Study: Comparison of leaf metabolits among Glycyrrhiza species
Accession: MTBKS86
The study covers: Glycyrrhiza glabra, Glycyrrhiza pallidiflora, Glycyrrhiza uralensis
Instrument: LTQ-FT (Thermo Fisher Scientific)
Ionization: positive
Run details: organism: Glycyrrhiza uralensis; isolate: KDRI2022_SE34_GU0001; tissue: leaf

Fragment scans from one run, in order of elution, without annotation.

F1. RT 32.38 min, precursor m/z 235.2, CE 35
86.1	100

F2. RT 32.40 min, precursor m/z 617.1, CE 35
309.1	6
331.1	100
471.1	27
589.2	7

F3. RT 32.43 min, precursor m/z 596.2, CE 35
287.1	100
288.1	69
432.1	2
433.9	2
449.0	17
450.1	14

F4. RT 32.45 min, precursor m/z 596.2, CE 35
287.1	100
288.1	81
432.1	3
449.1	15
450.1	20

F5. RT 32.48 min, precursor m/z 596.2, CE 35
287.1	100
288.2	65
449.0	14
450.0	18

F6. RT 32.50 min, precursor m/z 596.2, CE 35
287.1	100
288.1	64
431.0	2
449.0	17
450.0	17

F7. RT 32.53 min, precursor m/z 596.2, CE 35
287.1	93
288.2	100
330.1	2
432.1	4
434.0	5
449.2	13
450.1	25
560.1	3
578.2	3

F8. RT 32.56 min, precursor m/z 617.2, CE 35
309.1	5
331.1	100
471.1	24
589.3	6
599.2	2

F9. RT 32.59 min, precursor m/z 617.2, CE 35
309.1	6
331.1	100
471.1	24
589.3	6
599.1	3

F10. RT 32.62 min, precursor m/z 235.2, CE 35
86.1	100

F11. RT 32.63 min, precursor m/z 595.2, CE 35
287.1	100
383.2	3
385.2	6
397.4	3
399.3	5
431.1	5
433.1	3
434.3	5
449.1	21
509.1	2
547.2	5
551.2	3
559.1	8
577.3	10

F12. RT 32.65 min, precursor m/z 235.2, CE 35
86.1	100
